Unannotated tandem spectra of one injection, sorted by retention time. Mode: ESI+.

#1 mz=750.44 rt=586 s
above 30% of base peak:
709.38; 710.38; 711.38
5-30%:
78.62; 158.96; 224.86; 226.96; 362.93; 388.85; 416.28; 443.87; 519.25; 523.22; 566.72; 654.32; 677.30; 680.93; 686.43; 694.36; 695.35; 705.05; 709.51; 712.38; 712.48; 713.38; 747.85; 750.50
below 5%:
693.32

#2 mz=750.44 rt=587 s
above 30% of base peak:
709.38; 710.38; 711.38
5-30%:
129.99; 135.01; 226.95; 228.96; 288.93; 329.23; 339.22; 365.22; 382.84; 387.19; 447.89; 492.83; 505.36; 541.27; 576.89; 581.97; 585.41; 693.38; 694.36; 710.56; 712.38; 746.84; 747.88; 750.46; 750.54

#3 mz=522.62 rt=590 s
above 30% of base peak:
522.60
below 5%:
116.12; 158.96; 184.89; 250.14; 252.88; 270.31; 276.93; 277.20; 286.78; 329.24; 350.36; 350.94; 363.87; 383.83; 431.12; 456.85; 486.31; 488.33; 489.35; 493.92; 506.52; 507.51; 516.71; 519.34; 519.80; 520.58; 520.83

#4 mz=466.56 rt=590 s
above 30% of base peak:
466.53
5-30%:
112.22; 169.40; 184.89; 195.07; 226.95; 242.29; 268.30; 285.80; 328.88; 333.84; 360.16; 404.68; 408.42; 423.83; 429.63; 464.30; 466.20; 466.32; 466.82

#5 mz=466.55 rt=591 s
above 30% of base peak:
466.53
5-30%:
158.96; 450.43; 463.39; 466.32; 466.82
below 5%:
160.97; 172.06; 214.25; 242.22; 262.92; 297.05; 298.52; 329.11; 329.23; 331.88; 332.81; 352.19; 368.86; 422.43; 440.85; 448.37; 452.41; 460.14; 461.92; 464.27; 464.79; 466.45

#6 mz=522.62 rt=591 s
above 30% of base peak:
522.60
5-30%:
184.88; 188.10; 270.31; 385.19; 520.58
below 5%:
107.09; 133.35; 203.07; 226.96; 252.88; 253.47; 258.29; 288.93; 317.81; 320.86; 338.78; 353.08; 353.62; 375.38; 386.87; 407.92; 421.25; 453.17; 482.42; 513.40; 522.27; 522.99

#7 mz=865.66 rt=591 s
above 30% of base peak:
865.62
5-30%:
158.96; 216.92; 218.92; 226.95; 235.13; 247.03; 252.87; 320.85; 364.93; 372.82; 456.84; 488.82; 498.90; 507.15; 533.34; 566.88; 601.90; 605.11; 659.34; 685.13; 760.68; 770.86; 790.69; 794.14; 801.59

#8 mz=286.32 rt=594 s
above 30% of base peak:
284.29; 286.31
below 5%:
46.12; 56.29; 66.97; 108.49; 116.89; 117.09; 128.00; 158.76; 162.32; 173.80; 213.10; 214.10; 220.94; 231.94; 233.90; 239.11; 244.89; 247.25; 252.47; 268.27; 268.29; 284.01; 286.08; 286.14

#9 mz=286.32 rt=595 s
above 30% of base peak:
286.31
5-30%:
268.29; 284.29
below 5%:
46.83; 95.08; 156.09; 183.11; 184.02; 185.19; 202.87; 216.92; 220.93; 238.41; 238.87; 243.89; 265.16; 266.28; 267.26; 284.35; 286.58

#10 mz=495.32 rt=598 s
above 30% of base peak:
495.30
5-30%:
495.57
below 5%:
90.99; 140.96; 158.96; 226.22; 226.95; 232.90; 243.29; 283.88; 294.94; 312.37; 313.31; 340.08; 356.91; 362.93; 363.39; 380.88; 394.41; 395.24; 396.06; 472.80; 472.95; 491.82; 492.54; 495.08; 495.22; 495.42

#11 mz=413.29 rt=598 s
above 30% of base peak:
413.27
5-30%:
109.10; 110.11; 113.10; 119.88; 127.11; 222.93; 255.99; 292.45; 301.14; 302.15; 306.00; 319.73; 339.37; 367.20; 371.16; 371.20; 372.18; 410.39; 410.47; 411.12; 411.47; 413.21
below 5%:
411.31

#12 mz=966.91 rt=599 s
above 30% of base peak:
494.56; 495.30; 496.30
5-30%:
495.57; 497.30
below 5%:
158.96; 226.95; 305.13; 473.31; 495.50; 496.56; 516.33; 528.24; 966.87

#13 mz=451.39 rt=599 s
above 30% of base peak:
451.37
5-30%:
413.26; 414.28
below 5%:
188.98; 282.84; 293.14; 373.05; 385.08; 393.19; 410.23; 413.31; 419.25; 449.20; 449.49

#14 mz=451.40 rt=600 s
above 30% of base peak:
451.38
5-30%:
413.27
below 5%:
146.11; 160.97; 178.98; 209.03; 234.31; 252.86; 360.26; 371.16; 375.55; 382.22; 382.30; 385.24; 400.65; 401.28; 419.25; 449.30; 451.27

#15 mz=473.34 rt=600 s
above 30% of base peak:
249.06; 305.13; 361.19; 417.25; 473.32
5-30%:
72.98; 74.65; 98.83; 117.96; 155.02; 174.03; 182.98; 200.95; 209.89; 261.11; 299.58; 301.24; 306.14; 343.84; 347.26; 362.19; 363.21; 411.38; 418.26; 419.26; 440.14; 470.37; 473.39

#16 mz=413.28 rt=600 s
above 30% of base peak:
109.10; 413.27
5-30%:
78.98; 94.08; 110.10; 111.11; 127.11; 138.14; 165.16; 214.56; 284.29; 298.91; 301.14; 366.37; 370.99; 371.16; 371.35; 393.37; 397.04; 410.47; 411.28; 411.47; 413.12; 413.32; 413.47
below 5%:
394.37

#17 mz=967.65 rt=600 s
above 30% of base peak:
494.57; 495.30; 496.30
5-30%:
226.95; 495.57; 496.57; 497.31; 967.61
below 5%:
188.32; 197.97; 198.64; 284.32; 288.93; 311.94; 356.91; 358.90; 359.95; 430.92; 452.38; 465.22; 482.86; 491.26; 498.32; 544.20; 812.83; 830.87; 838.84; 963.97

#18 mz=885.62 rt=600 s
above 30% of base peak:
413.26; 495.30
5-30%:
226.95; 263.12; 270.17; 281.01; 310.91; 318.34; 320.86; 353.08; 362.93; 388.86; 410.47; 411.32; 411.48; 414.26; 430.90; 451.38; 452.38; 494.57; 495.36; 495.58; 496.30; 513.33; 527.19; 779.73; 883.75; 885.56

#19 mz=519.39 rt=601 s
above 30% of base peak:
451.37; 452.37; 473.32
5-30%:
200.86; 222.15; 226.95; 270.31; 288.01; 306.12; 318.85; 320.87; 361.19; 385.89; 417.26; 452.56; 453.37; 454.39; 473.39; 495.22; 502.53; 516.36; 516.51; 517.25; 517.39; 517.51; 517.54

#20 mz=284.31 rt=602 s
above 30% of base peak:
284.30
below 5%:
111.12; 268.30; 272.19; 284.19

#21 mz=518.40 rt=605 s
above 30% of base peak:
158.96; 208.08; 214.02; 218.93; 226.95; 234.17; 250.07; 288.92; 320.87; 360.21; 362.91; 417.26; 450.82; 451.37; 452.37; 461.21; 473.31; 495.19; 515.35; 516.14; 516.36; 516.50; 518.31; 518.38; 518.58

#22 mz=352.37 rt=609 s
above 30% of base peak:
314.19; 352.36
5-30%:
66.51; 99.05; 151.01; 179.05; 188.05; 189.07; 216.92; 218.18; 218.92; 219.18; 220.43; 231.12; 240.16; 245.13; 276.55; 277.80; 282.85; 287.18; 310.35; 315.19; 350.30

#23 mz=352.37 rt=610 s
above 30% of base peak:
314.19; 352.36
5-30%:
79.32; 81.13; 100.07; 122.99; 130.96; 131.96; 133.01; 133.92; 144.90; 146.57; 147.02; 161.04; 180.73; 221.13; 228.08; 231.11; 245.13; 259.76; 287.18; 302.48; 314.16; 315.19; 338.71; 350.18; 350.35
below 5%:
316.19

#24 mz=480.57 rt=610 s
above 30% of base peak:
480.55
5-30%:
133.02; 139.00; 238.23; 256.30; 270.31; 304.73; 344.79; 347.79; 397.33; 402.22; 465.51; 467.50; 478.54; 480.43
below 5%:
437.09

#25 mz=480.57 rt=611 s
above 30% of base peak:
480.55
5-30%:
110.75; 133.08; 140.14; 143.01; 158.96; 184.89; 296.20; 298.27; 346.78; 367.38; 371.16; 413.26; 413.48; 446.29; 463.40

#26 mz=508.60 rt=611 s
above 30% of base peak:
508.58
5-30%:
158.96; 188.09; 191.91; 226.96; 244.79; 256.30; 263.12; 270.28; 270.98; 292.95; 296.33; 302.17; 306.89; 340.89; 372.17; 397.24; 410.46; 412.46; 421.79; 487.81; 492.55; 502.49; 504.81; 505.55; 506.46; 506.53; 506.57

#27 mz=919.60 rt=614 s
above 30% of base peak:
158.97; 226.95; 229.26; 288.92; 326.89; 337.63; 356.97; 364.87; 413.27; 430.91; 442.87; 446.70; 468.79; 482.54; 498.90; 506.27; 507.27; 523.21; 535.25; 566.87; 578.30; 582.91; 604.26; 650.85; 721.16; 820.70; 915.26; 919.56

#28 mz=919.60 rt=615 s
above 30% of base peak:
158.96; 226.95; 677.99; 919.56
5-30%:
238.93; 244.92; 339.16; 374.91; 432.75; 488.26; 488.84; 491.25; 518.22; 550.25; 559.23; 563.27; 564.23; 579.28; 580.29; 592.81; 651.88; 718.81; 809.26; 837.63; 837.94; 843.53; 904.82; 917.57

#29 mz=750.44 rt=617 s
above 30% of base peak:
709.38; 710.38; 711.38
5-30%:
158.97; 209.04; 226.96; 292.07; 320.87; 330.24; 396.32; 430.45; 430.89; 444.87; 466.56; 478.37; 507.14; 615.85; 650.21; 693.35; 708.34; 709.45; 709.59; 709.64; 710.48; 712.38; 713.39; 747.58; 750.39

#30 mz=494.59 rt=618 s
above 30% of base peak:
494.57
below 5%:
113.13; 133.07; 156.95; 220.94; 226.95; 242.28; 243.95; 288.95; 294.95; 306.28; 335.17; 356.04; 362.93; 363.79; 418.29; 444.26; 452.93; 454.05; 476.55; 486.82; 488.72; 488.76; 489.00; 492.55; 492.81; 494.28; 494.98

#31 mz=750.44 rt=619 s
above 30% of base peak:
709.38; 710.38; 711.38; 712.39
5-30%:
133.09; 158.96; 226.95; 243.95; 299.00; 342.84; 378.90; 430.92; 456.85; 510.86; 521.22; 552.82; 564.71; 614.48; 630.14; 646.82; 693.55; 694.34; 694.38; 695.35; 746.85; 747.84; 750.51; 750.59

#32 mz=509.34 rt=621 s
above 30% of base peak:
509.32
5-30%:
509.59
below 5%:
135.05; 190.87; 204.96; 226.95; 238.92; 249.51; 260.79; 260.89; 271.58; 277.13; 278.90; 298.04; 302.19; 316.79; 371.15; 377.21; 416.49; 440.16; 442.10; 442.89; 506.39; 507.31; 507.78; 507.82; 509.25; 509.66

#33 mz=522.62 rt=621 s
above 30% of base peak:
522.60
5-30%:
270.31; 520.58
below 5%:
110.10; 126.75; 176.08; 184.89; 219.02; 270.25; 270.28; 283.32; 284.30; 320.86; 353.51; 388.85; 451.37; 452.35; 456.85; 491.48; 506.52; 509.65; 519.34; 519.61; 520.33; 522.33; 522.71; 522.79; 522.86

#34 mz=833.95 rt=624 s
above 30% of base peak:
494.56; 495.57
5-30%:
226.95; 356.91; 357.35; 430.92; 491.06; 496.57; 498.90; 500.74; 508.53; 566.88; 634.87; 702.87; 704.89; 830.03; 832.06
below 5%:
146.84; 191.18; 218.92; 227.96; 294.94; 352.90; 432.00; 432.93; 495.23; 496.68; 785.76

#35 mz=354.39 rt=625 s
above 30% of base peak:
284.30; 354.37
5-30%:
269.35; 283.62; 285.30; 286.30; 300.29; 314.19; 316.19; 350.93
below 5%:
62.01; 98.10; 114.30; 115.57; 124.22; 158.15; 179.49; 226.95; 232.16; 264.27; 265.27; 267.28; 278.93; 299.31; 310.35; 338.34; 352.24; 354.31

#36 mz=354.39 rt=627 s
above 30% of base peak:
284.29; 354.37
5-30%:
92.96; 152.21; 161.14; 173.66; 261.71; 280.31; 282.83; 284.82; 285.30; 287.18; 298.34; 300.29; 301.28; 305.62; 312.33; 314.19; 318.18; 338.35; 341.62; 352.28; 352.36; 354.19; 354.52; 354.67
below 5%:
320.33; 354.24

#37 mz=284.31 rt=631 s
above 30% of base peak:
284.29
below 5%:
47.34; 51.12; 66.52; 81.67; 103.52; 105.76; 114.56; 123.08; 172.98; 174.00; 177.55; 189.09; 192.85; 200.98; 204.31; 215.00; 215.88; 216.92; 226.45; 235.90; 239.16; 248.90; 266.29; 281.52; 282.19; 282.27; 284.10

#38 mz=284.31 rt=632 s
above 30% of base peak:
284.30
below 5%:
45.15; 61.02; 84.79; 86.28; 107.24; 109.10; 119.90; 135.05; 138.13; 146.44; 190.00; 191.59; 205.15; 206.13; 208.16; 215.78; 224.47; 240.19; 240.87; 249.18; 260.97; 261.92; 273.70; 279.91; 282.27; 284.15; 284.36

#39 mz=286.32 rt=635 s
above 30% of base peak:
284.29; 286.31
below 5%:
46.74; 60.12; 101.19; 121.29; 156.77; 161.28; 173.15; 177.48; 182.38; 182.89; 194.86; 202.87; 203.91; 216.21; 217.88; 220.94; 226.12; 233.90; 245.88; 251.10; 251.20; 257.70; 261.90; 268.29; 268.35; 286.16

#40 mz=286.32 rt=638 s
above 30% of base peak:
284.30; 286.31
5-30%:
127.15; 135.00; 141.12; 200.28; 210.89; 240.24; 242.85; 245.38; 260.85; 268.30; 285.97

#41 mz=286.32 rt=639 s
above 30% of base peak:
284.29; 286.31
5-30%:
93.70; 133.45; 231.08; 240.23; 243.26; 243.89; 266.28; 284.33; 286.28
below 5%:
82.41; 222.85; 268.30; 286.48

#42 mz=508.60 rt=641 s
above 30% of base peak:
508.58
5-30%:
99.30; 182.89; 216.94; 222.23; 226.95; 227.95; 238.91; 244.87; 254.15; 256.30; 267.29; 270.32; 284.29; 292.24; 306.14; 306.89; 335.23; 371.16; 372.16; 372.89; 373.15; 374.90; 437.89; 442.29; 505.30; 506.55
below 5%:
445.93

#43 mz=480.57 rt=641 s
above 30% of base peak:
480.55
5-30%:
107.97; 158.96; 166.17; 207.87; 226.96; 228.24; 232.91; 242.92; 243.94; 254.29; 257.30; 277.17; 308.90; 333.64; 368.02; 373.51; 396.11; 413.20; 442.64; 446.80; 474.68; 477.26; 477.32; 478.57
below 5%:
441.30

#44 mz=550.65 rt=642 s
above 30% of base peak:
550.63
5-30%:
213.01; 226.95; 244.93; 254.29; 257.13; 269.99; 282.88; 312.82; 346.91; 356.91; 361.16; 368.91; 375.31; 439.15; 442.30; 450.38; 453.30; 492.56; 516.78; 518.86; 547.36; 548.50; 548.60; 548.81; 550.32; 551.03

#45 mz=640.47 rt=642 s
above 30% of base peak:
640.45
5-30%:
226.95
below 5%:
226.84; 235.12; 243.18; 269.96; 283.27; 354.09; 373.16; 404.91; 418.78; 482.53; 507.12; 542.64; 561.43; 573.17; 579.33; 582.45; 607.39; 608.38; 614.62; 629.96; 636.88; 637.97; 638.47; 638.67; 638.97; 640.81

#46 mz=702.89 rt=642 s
above 30% of base peak:
226.95; 430.91
5-30%:
63.57; 68.97; 142.44; 158.97; 184.88; 201.40; 361.19; 362.85; 362.93; 416.79; 425.29; 431.02; 432.93; 435.90; 498.91; 523.59; 566.89; 567.85; 633.47; 635.89; 639.42; 698.97; 700.00; 700.96; 701.39; 702.87

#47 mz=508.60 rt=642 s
above 30% of base peak:
508.58
5-30%:
135.00; 289.14; 306.90; 371.16; 372.17; 471.80; 474.82; 482.44; 492.56; 505.32; 506.31; 506.56
below 5%:
204.18; 290.79; 296.01; 298.32; 307.23; 336.26; 352.80; 433.06; 441.29; 443.20; 453.80; 493.55; 505.57; 508.32; 508.69

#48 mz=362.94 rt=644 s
above 30% of base peak:
158.96; 226.95
5-30%:
81.22; 109.97; 156.99; 158.00; 158.02; 175.02; 181.10; 206.94; 227.96; 252.88; 254.12; 286.31; 287.32; 293.20; 296.91; 360.25; 360.32; 361.22; 361.33; 362.69; 363.16
below 5%:
363.23

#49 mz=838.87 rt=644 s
above 30% of base peak:
226.95; 430.91; 702.86
5-30%:
158.96; 227.95; 229.00; 290.15; 295.26; 305.17; 320.86; 362.93; 379.92; 381.49; 431.91; 437.14; 439.15; 452.51; 498.90; 502.50; 528.78; 553.30; 566.89; 567.88; 634.88; 636.93; 704.86; 770.86; 836.72

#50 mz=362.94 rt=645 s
above 30% of base peak:
158.96; 226.95
5-30%:
90.98; 110.06; 130.86; 159.97; 184.89; 227.95; 228.95; 247.13; 252.87; 267.97; 293.06; 293.33; 360.33; 361.09; 361.23; 361.34; 363.18; 363.22; 363.25; 363.34
below 5%:
48.45; 249.84; 263.12; 296.86; 361.14; 361.21

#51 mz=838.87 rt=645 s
above 30% of base peak:
226.95; 566.89
5-30%:
88.08; 90.98; 112.08; 158.97; 162.94; 243.16; 280.20; 294.95; 303.17; 362.93; 375.91; 386.86; 421.85; 430.91; 443.81; 465.22; 532.88; 536.94; 568.82; 594.83; 634.87; 702.87; 703.88; 704.91; 770.40; 770.86

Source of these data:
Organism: Cyanobacteria
Instrument: maXis
Study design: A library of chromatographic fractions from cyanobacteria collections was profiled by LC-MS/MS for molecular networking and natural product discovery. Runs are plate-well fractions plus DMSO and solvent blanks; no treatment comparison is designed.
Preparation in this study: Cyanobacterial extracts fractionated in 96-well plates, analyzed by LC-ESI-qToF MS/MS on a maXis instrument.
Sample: method: LC-ESI-qToF MS/MS, maXis
Dataset: Cyanobacteria
Accession: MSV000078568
